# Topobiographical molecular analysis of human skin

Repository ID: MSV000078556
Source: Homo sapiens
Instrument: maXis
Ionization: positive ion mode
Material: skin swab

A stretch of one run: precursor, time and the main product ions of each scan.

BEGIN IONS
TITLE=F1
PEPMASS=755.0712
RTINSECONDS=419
752.074 100
751.573 64
752.576 51
753.075 21
173.154 11
115.112 9
743.555 7
117.090 5
232.197 5
231.196 5
233.172 5
END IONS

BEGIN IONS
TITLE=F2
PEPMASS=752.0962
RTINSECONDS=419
173.153 100
117.090 52
115.111 46
743.561 40
233.174 35
743.062 33
231.193 32
175.132 24
174.154 23
289.236 23
291.214 22
115.076 19
737.501 15
746.049 15
232.200 15
371.242 15
347.272 14
744.072 14
116.116 12
543.366 12
414.834 12
427.302 11
745.536 10
END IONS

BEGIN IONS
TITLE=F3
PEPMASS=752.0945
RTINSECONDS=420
173.154 100
231.194 56
115.111 42
269.717 37
214.153 32
243.175 32
233.174 24
298.740 21
356.782 20
117.090 19
743.561 19
743.057 18
327.761 16
405.322 15
299.241 15
289.237 14
301.218 14
272.697 13
347.278 12
270.224 10
175.134 10
185.135 10
746.043 9
291.216 9
328.256 8
241.201 8
174.155 8
301.716 8
END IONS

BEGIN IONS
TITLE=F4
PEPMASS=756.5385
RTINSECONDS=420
754.051 100
754.554 82
756.527 45
752.572 24
753.082 15
173.153 8
753.585 6
END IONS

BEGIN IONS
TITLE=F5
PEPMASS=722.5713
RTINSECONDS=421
269.718 100
117.088 91
115.113 76
173.153 72
619.422 65
184.072 61
424.929 61
721.015 59
668.051 57
214.153 52
411.060 52
116.080 50
365.142 50
714.031 50
719.290 50
101.095 48
111.077 48
287.143 48
292.229 48
362.226 48
221.134 46
241.197 46
243.181 46
356.779 46
428.259 46
498.241 46
537.035 46
624.420 46
END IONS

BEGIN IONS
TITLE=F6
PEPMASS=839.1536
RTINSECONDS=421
173.152 100
231.194 48
115.111 31
336.894 24
117.089 22
758.056 22
99.080 21
551.324 21
733.510 21
830.128 21
835.526 21
243.168 20
313.198 20
349.247 20
367.242 20
293.225 19
312.987 19
462.113 19
500.809 19
519.289 19
682.614 16
835.413 16
175.128 15
291.219 15
369.260 15
836.310 15
END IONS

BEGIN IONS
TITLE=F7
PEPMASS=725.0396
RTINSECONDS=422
722.553 100
725.031 90
723.053 73
714.023 35
173.154 23
714.536 19
231.191 17
290.240 14
133.083 13
717.011 13
309.228 10
720.892 9
357.790 9
555.838 9
115.112 8
186.082 8
213.145 8
249.160 8
390.968 8
429.296 8
722.469 8
268.235 8
291.223 8
437.308 8
721.755 8
718.016 8
203.067 7
313.187 7
END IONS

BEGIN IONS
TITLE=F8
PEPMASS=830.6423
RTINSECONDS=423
173.153 100
231.196 64
233.174 57
117.091 45
115.109 43
191.167 43
232.200 40
159.136 39
405.326 37
327.760 34
472.888 34
174.152 33
299.248 33
349.263 33
685.012 33
217.181 31
717.992 31
175.138 30
674.691 30
385.788 29
394.811 29
443.843 29
513.383 29
822.997 29
310.726 28
386.308 28
481.864 28
134.117 27
END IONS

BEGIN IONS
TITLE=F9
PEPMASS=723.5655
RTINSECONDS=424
721.591 100
714.044 73
173.154 71
337.110 69
117.089 64
174.156 60
717.508 60
717.036 55
721.441 53
175.135 51
525.028 51
714.540 51
722.055 49
309.270 45
515.347 45
554.326 45
607.442 45
115.111 44
126.068 44
311.298 44
708.337 44
715.057 44
133.083 42
284.172 42
289.238 42
184.074 40
281.274 40
400.830 40
END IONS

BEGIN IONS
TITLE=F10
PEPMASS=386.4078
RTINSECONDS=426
368.387 100
369.393 38
370.394 10
350.376 9
384.327 8
95.086 8
338.378 7
165.128 6
163.165 6
374.224 5
123.118 5
151.146 5
346.175 5
111.113 5
158.077 5
339.340 5
139.148 4
324.360 4
366.214 4
366.735 4
119.046 4
137.130 4
162.135 4
208.145 4
326.995 4
335.367 4
339.080 4
366.701 4
END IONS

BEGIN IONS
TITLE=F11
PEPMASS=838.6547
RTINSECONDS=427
835.573 100
836.575 76
173.154 42
233.183 29
159.137 18
231.190 16
157.122 13
214.151 12
387.282 12
255.232 12
511.796 12
365.978 11
485.342 11
175.132 11
289.239 11
311.215 11
361.254 11
174.165 10
255.162 10
290.278 10
312.221 10
461.182 10
475.258 10
505.356 10
552.142 10
585.342 10
678.462 10
831.615 10
END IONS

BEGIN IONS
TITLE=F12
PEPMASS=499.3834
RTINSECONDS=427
490.857 100
493.335 65
493.836 47
491.356 39
491.872 24
117.090 20
175.137 18
311.296 18
173.154 17
492.355 17
233.177 16
301.208 16
494.339 16
177.114 15
299.231 14
308.742 14
328.265 13
215.173 13
264.836 13
133.083 12
271.234 12
283.730 12
312.301 12
492.312 12
496.033 12
214.162 11
251.157 11
254.140 11
END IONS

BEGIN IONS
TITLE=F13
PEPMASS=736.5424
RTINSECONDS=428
117.091 100
173.154 98
175.132 72
233.175 66
115.111 56
291.219 34
231.193 29
184.074 25
349.257 22
115.074 21
234.178 21
176.136 21
733.627 15
157.120 14
232.197 14
203.161 13
174.158 12
118.095 11
734.619 10
273.202 10
697.505 9
116.112 9
159.134 9
231.162 8
447.280 8
125.004 8
407.300 8
292.216 8
END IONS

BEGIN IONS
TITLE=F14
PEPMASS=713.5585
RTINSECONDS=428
173.152 100
231.196 54
115.111 41
214.153 20
233.178 18
117.091 17
347.281 14
175.133 11
115.073 10
289.234 10
174.160 9
269.715 9
385.804 8
221.135 8
405.323 8
291.217 7
483.341 7
177.109 6
301.222 6
550.386 6
146.094 6
203.162 6
307.750 6
425.304 6
638.046 6
118.093 6
314.272 6
711.759 6
END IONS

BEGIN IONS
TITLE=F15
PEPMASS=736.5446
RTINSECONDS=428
173.153 100
117.091 94
175.133 78
233.174 48
231.194 35
115.112 33
291.212 30
184.072 25
115.075 22
232.196 18
465.331 18
349.258 17
176.137 16
203.165 16
174.156 14
118.093 14
289.237 13
734.630 13
234.183 12
523.378 12
407.296 12
231.161 11
251.184 11
733.616 11
137.104 10
144.074 10
159.136 10
99.076 10
END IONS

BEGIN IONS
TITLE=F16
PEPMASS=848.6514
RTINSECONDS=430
831.600 100
133.083 48
807.998 42
743.934 41
205.141 40
833.608 40
832.602 38
267.151 37
256.857 36
797.604 36
160.131 33
158.961 32
179.069 32
311.199 32
161.119 30
291.213 30
362.389 30
537.408 30
845.629 30
349.267 29
432.280 29
465.333 29
676.649 29
175.991 27
177.111 27
179.127 27
251.059 27
656.396 27
END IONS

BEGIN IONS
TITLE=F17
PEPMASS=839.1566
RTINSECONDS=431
115.111 100
173.154 83
836.666 78
175.134 77
117.091 70
115.072 67
233.174 65
830.627 60
231.195 58
646.137 52
832.596 52
465.354 47
97.098 45
756.519 45
116.116 43
332.207 43
389.260 43
109.102 42
133.086 42
546.345 40
837.496 40
157.122 38
282.195 38
101.098 37
836.082 37
234.180 35
236.178 35
END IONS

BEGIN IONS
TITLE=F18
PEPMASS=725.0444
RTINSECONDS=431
722.552 100
723.053 52
173.154 20
115.109 14
714.539 13
714.036 13
717.003 13
722.478 12
371.245 11
715.041 11
133.088 10
298.753 9
375.301 9
331.229 8
570.829 8
505.670 8
723.342 8
236.133 8
102.068 7
166.088 7
213.136 7
234.148 7
309.193 7
548.154 7
175.132 7
243.810 7
301.712 7
677.467 7
END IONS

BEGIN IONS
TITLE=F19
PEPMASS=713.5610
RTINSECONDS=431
173.153 100
231.196 52
115.112 41
233.177 24
117.090 19
289.238 18
175.131 14
232.198 14
174.156 12
133.085 10
463.368 10
291.210 9
269.719 9
234.176 8
347.279 8
221.139 8
249.208 8
101.098 7
124.083 7
309.224 7
214.160 7
188.099 7
266.168 6
471.892 5
356.783 5
243.177 5
364.310 5
452.708 5
END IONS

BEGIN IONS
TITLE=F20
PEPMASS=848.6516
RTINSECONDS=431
844.577 100
831.614 90
832.610 71
190.124 69
845.089 67
354.200 60
515.166 60
846.514 60
570.383 57
754.360 57
277.105 55
761.833 55
845.511 55
177.116 50
256.045 50
456.281 50
682.652 50
807.981 50
457.297 48
793.545 48
221.140 45
255.136 45
268.121 45
311.227 45
351.198 45
369.130 45
565.990 45
698.151 45
END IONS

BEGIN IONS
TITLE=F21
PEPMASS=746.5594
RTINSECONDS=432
743.563 100
744.062 56
743.060 55
173.153 53
231.194 38
233.173 27
115.112 24
117.091 22
744.562 22
298.740 19
289.238 18
269.719 16
327.757 16
328.265 13
330.238 12
301.218 12
347.280 11
174.156 11
405.322 10
175.133 9
291.217 8
232.198 8
299.242 7
272.197 7
270.223 7
407.298 6
414.827 6
465.344 6
END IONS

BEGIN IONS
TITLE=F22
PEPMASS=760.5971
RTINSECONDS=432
757.534 100
757.029 97
756.528 76
184.073 50
758.031 45
743.549 41
133.084 24
758.539 17
177.112 16
353.203 15
744.561 15
759.042 13
309.210 11
285.278 11
753.544 10
655.500 10
379.713 8
398.259 8
231.122 8
310.705 8
177.134 8
214.145 8
347.187 8
366.168 8
125.001 7
127.133 7
271.128 7
590.244 7
END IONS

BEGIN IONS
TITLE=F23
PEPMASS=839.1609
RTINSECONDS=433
173.155 100
117.090 67
289.235 46
115.111 45
174.156 28
291.217 27
427.309 25
297.314 24
794.155 24
836.024 23
199.129 22
836.651 21
97.100 20
233.176 20
716.594 20
818.452 20
108.083 19
158.913 19
185.140 19
189.152 19
133.088 19
157.119 19
791.015 19
835.583 19
217.172 18
505.340 18
752.461 18
756.540 18
END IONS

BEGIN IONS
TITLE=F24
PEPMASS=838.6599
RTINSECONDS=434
173.152 100
175.131 54
231.195 45
233.173 36
487.335 33
115.112 29
189.146 28
371.243 28
429.272 28
501.348 27
756.539 25
833.841 23
157.128 22
365.122 22
550.419 22
640.404 21
117.088 20
834.599 20
249.170 19
269.715 19
273.204 19
292.224 19
545.360 19
614.898 19
810.435 19
451.233 18
465.161 18
END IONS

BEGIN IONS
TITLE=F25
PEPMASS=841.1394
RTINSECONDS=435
838.636 100
839.135 86
839.638 32
117.090 14
115.111 12
173.151 9
231.195 9
233.174 7
175.132 5
289.239 4
369.263 4
END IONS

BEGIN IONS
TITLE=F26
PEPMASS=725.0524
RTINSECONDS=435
722.547 100
723.052 83
721.504 38
723.549 37
173.152 23
714.543 16
714.048 14
252.163 13
177.108 12
115.110 11
133.085 10
117.091 10
715.546 10
159.141 10
231.193 9
169.068 8
274.174 8
529.716 8
614.385 8
170.065 8
85.962 7
102.065 7
270.725 7
463.384 7
677.483 7
272.196 7
289.164 7
302.223 7
END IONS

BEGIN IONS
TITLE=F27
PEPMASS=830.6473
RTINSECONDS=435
173.153 100
231.194 74
117.091 45
347.288 37
115.114 34
481.873 34
272.197 34
289.241 34
357.279 32
452.848 31
174.148 28
327.763 27
365.288 27
735.521 25
232.202 24
175.133 22
168.110 21
415.334 21
443.839 21
184.073 20
306.267 20
385.803 20
772.517 20
821.593 20
299.247 19
359.762 19
417.795 19
424.826 19
END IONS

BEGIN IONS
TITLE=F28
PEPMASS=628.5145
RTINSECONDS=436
133.085 100
611.473 81
177.111 54
221.138 48
146.093 42
166.091 35
199.124 30
168.105 25
265.165 25
155.100 23
243.151 23
124.080 21
232.126 20
144.076 20
113.062 19
233.175 19
612.478 17
415.255 16
276.155 15
102.066 15
311.201 13
173.151 13
197.225 12
117.091 12
139.146 12
174.160 11
178.119 11
252.122 11
END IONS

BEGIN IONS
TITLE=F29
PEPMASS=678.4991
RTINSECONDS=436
337.106 100
221.131 96
364.420 74
359.744 65
184.072 63
675.531 63
362.987 61
365.132 61
146.090 59
270.839 59
393.942 59
508.953 59
243.122 56
377.805 56
124.079 54
169.078 54
347.690 54
99.057 52
107.963 52
144.088 52
317.162 52
347.779 52
154.096 50
185.121 50
199.095 50
215.179 50
293.161 50
317.208 50
END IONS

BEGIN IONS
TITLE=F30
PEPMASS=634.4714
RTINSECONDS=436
133.086 100
177.111 88
117.091 61
488.323 50
298.164 41
375.228 40
212.130 37
406.093 37
383.710 36
509.298 35
569.318 35
604.721 35
599.345 34
435.767 33
600.913 33
347.265 32
441.806 32
465.104 32
630.236 32
632.964 32
421.256 31
552.053 31
615.697 30
END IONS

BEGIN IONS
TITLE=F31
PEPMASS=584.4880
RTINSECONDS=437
567.447 100
568.448 46
371.230 34
523.411 30
133.086 28
177.108 23
569.460 16
329.304 16
311.293 14
581.364 14
265.158 12
396.990 12
509.882 12
275.100 12
297.212 12
164.032 11
283.258 11
291.210 11
330.312 11
505.130 11
522.102 11
139.151 10
183.087 10
206.802 10
363.923 10
436.365 10
177.164 10
241.253 10
END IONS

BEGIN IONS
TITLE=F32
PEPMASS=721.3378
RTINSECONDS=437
133.085 100
177.111 75
221.137 56
173.152 45
714.043 42
117.090 41
269.720 36
155.098 34
199.127 33
184.074 33
177.091 33
233.172 30
397.242 26
272.197 26
115.111 24
299.244 24
718.786 24
289.237 23
178.093 22
124.081 22
231.198 21
718.504 21
131.070 21
291.211 20
298.731 20
105.032 19
715.527 19
405.319 18
END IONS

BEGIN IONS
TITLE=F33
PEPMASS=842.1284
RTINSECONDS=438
839.137 100
838.634 87
839.637 74
173.154 66
231.197 46
840.141 38
842.121 36
115.108 30
177.113 30
233.174 29
190.121 26
133.084 24
289.238 23
298.739 23
313.198 22
146.097 21
269.718 21
330.244 21
327.760 21
272.711 20
265.156 19
291.213 19
175.132 19
214.157 19
234.181 19
241.199 17
830.112 17
347.279 17
END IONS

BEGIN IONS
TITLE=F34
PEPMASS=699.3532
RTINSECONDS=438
177.090 100
177.111 59
377.194 54
133.085 40
221.138 33
105.033 20
124.081 20
188.103 15
243.150 13
577.298 13
155.101 12
265.166 12
199.126 12
210.114 12
117.092 11
378.198 11
131.072 11
146.093 10
232.127 10
168.107 9
270.840 9
309.189 9
271.167 9
144.073 8
254.144 8
578.315 8
264.838 7
102.067 7
END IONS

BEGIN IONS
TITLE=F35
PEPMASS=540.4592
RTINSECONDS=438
523.419 100
524.425 32
327.202 20
133.088 16
328.202 16
285.278 13
525.422 13
177.113 12
265.158 12
329.302 12
286.278 10
521.562 10
127.117 9
188.095 9
276.156 9
295.685 9
512.345 9
531.828 9
174.076 8
221.138 8
241.251 8
329.210 8
526.427 8
538.677 8
498.499 8
520.333 8
142.003 7
156.184 7
END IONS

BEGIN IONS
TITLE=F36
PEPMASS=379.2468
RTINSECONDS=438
250.088 100
232.075 44
251.084 13
204.081 12
268.098 10
178.076 10
205.086 10
233.075 9
334.155 9
105.033 8
119.011 7
133.086 6
177.071 6
221.081 6
377.184 6
105.999 6
157.042 6
176.065 6
202.063 6
241.012 6
358.204 6
203.066 5
END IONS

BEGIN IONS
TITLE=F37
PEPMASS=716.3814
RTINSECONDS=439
177.092 100
377.196 52
173.154 37
105.034 28
291.211 28
233.175 25
577.296 25
175.134 23
265.165 21
214.158 20
116.116 20
289.233 20
184.076 19
699.349 19
190.118 18
578.309 18
227.125 17
117.089 17
270.225 17
290.236 16
308.190 16
133.085 16
358.283 15
243.174 15
309.193 15
115.074 14
115.113 14
283.258 14
END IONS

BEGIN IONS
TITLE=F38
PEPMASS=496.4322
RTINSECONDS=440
479.395 100
480.400 21
177.113 20
133.088 12
285.280 11
117.090 10
175.136 8
233.172 8
283.174 8
141.164 8
481.404 7
234.188 7
329.303 6
161.117 6
494.405 6
125.130 6
291.209 6
141.109 5
163.078 5
195.126 5
374.320 5
157.112 5
173.152 5
215.159 5
222.022 5
267.292 5
274.138 5
286.284 5
END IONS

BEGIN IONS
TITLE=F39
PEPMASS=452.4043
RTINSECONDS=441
435.367 100
239.149 37
133.085 19
436.366 17
177.114 14
285.275 10
178.114 9
239.175 8
221.134 8
240.158 8
329.301 7
115.077 6
157.122 6
235.196 5
241.252 5
356.156 5
111.077 5
195.122 5
347.316 5
107.087 5
134.086 5
145.105 5
182.192 5
231.095 5
286.295 5
388.805 5
391.346 5
111.115 4
END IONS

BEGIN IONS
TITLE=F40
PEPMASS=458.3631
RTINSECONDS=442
412.368 100
329.235 96
121.098 88
191.181 85
117.069 81
133.104 81
123.031 77
205.158 77
318.136 77
395.253 77
406.807 77
283.205 73
END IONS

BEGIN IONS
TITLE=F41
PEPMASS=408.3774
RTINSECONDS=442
391.340 100
195.122 37
392.345 16
393.349 11
133.086 8
177.119 8
125.139 6
285.278 5
143.078 4
391.240 4
245.228 4
109.067 4
197.226 4
END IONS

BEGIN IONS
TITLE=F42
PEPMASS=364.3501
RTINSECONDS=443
151.096 100
347.315 78
152.099 23
133.087 18
240.978 15
244.103 15
362.230 15
177.066 14
348.319 14
167.179 13
201.053 13
203.178 13
243.094 13
285.271 13
286.285 13
311.192 13
350.334 13
89.061 12
250.927 12
318.864 12
340.726 12
184.072 11
END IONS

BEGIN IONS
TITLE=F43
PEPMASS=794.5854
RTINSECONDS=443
790.620 100
133.086 89
772.011 89
791.891 84
791.612 74
757.039 64
191.016 57
702.413 56
338.008 49
407.300 49
451.010 49
762.058 49
756.512 48
408.280 46
505.336 46
706.069 46
182.158 44
245.145 44
287.146 44
287.177 43
335.000 43
507.116 43
514.350 43
188.100 41
505.671 41
537.363 41
679.452 41
753.586 41
END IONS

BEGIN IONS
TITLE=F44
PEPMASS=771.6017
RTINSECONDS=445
173.154 100
231.195 61
115.112 32
174.158 18
289.236 17
610.575 17
232.198 12
347.279 10
175.133 9
233.172 9
291.218 9
309.227 8
349.259 8
290.247 6
611.581 6
117.091 5
769.468 5
221.139 5
307.249 5
133.082 4
284.297 4
217.177 4
407.304 4
116.115 4
175.155 4
233.206 4
END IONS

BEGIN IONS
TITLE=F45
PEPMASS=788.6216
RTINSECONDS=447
788.611 100
173.153 23
115.111 10
231.192 9
289.240 8
771.588 7
184.073 6
117.089 5
772.584 5
463.359 5
405.319 4
233.173 4
232.198 3
229.074 3
756.535 3
284.294 3
753.515 3
175.132 3
290.238 3
231.089 3
423.332 3
367.273 3
406.318 3
347.280 2
755.524 2
627.606 2
266.287 2
101.091 2
END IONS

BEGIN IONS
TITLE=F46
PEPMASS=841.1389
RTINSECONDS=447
839.137 100
838.633 94
839.639 47
173.152 24
231.198 16
117.090 13
115.111 12
233.173 10
838.982 7
791.531 6
757.533 6
116.115 5
385.796 5
429.289 5
839.447 5
838.501 5
END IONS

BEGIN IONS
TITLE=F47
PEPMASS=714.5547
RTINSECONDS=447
133.086 100
231.197 86
173.153 78
124.080 71
712.644 47
712.847 45
711.835 44
177.113 42
102.069 39
146.093 39
269.717 39
298.745 38
446.835 37
712.704 37
144.077 35
711.871 34
221.136 31
712.059 31
174.155 30
250.200 29
265.161 29
689.228 29
133.118 27
END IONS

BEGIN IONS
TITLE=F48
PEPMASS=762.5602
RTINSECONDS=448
184.072 100
760.590 45
115.110 37
758.032 34
185.078 31
758.521 26
761.007 23
275.855 20
117.090 19
293.181 18
410.150 18
759.008 18
225.074 16
335.203 16
659.487 16
285.259 16
294.080 16
306.096 16
710.884 16
735.882 16
133.085 15
173.151 15
183.109 15
593.223 15
745.423 15
177.114 14
754.016 14
754.525 14
END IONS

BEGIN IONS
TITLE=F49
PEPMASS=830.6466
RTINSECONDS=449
173.154 100
231.196 74
347.277 39
115.112 37
233.173 33
291.217 33
117.089 32
289.234 32
174.157 30
443.846 26
327.760 24
115.076 22
177.113 22
269.718 22
307.242 21
291.249 20
308.247 20
405.326 19
339.241 17
144.076 16
157.121 16
473.357 16
650.957 16
827.587 16
743.561 16
386.304 15
429.259 15
455.331 15
END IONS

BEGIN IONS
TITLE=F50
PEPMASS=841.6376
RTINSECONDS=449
839.137 100
838.636 71
839.641 39
840.133 20
231.194 16
173.153 16
117.091 11
133.085 10
115.110 8
233.175 8
839.283 7
839.533 6
387.267 5
830.121 5
757.018 5
175.095 4
END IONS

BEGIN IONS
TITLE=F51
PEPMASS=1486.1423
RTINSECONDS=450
173.153 100
115.109 89
117.088 89
157.124 49
233.185 49
489.317 49
332.207 47
175.124 42
END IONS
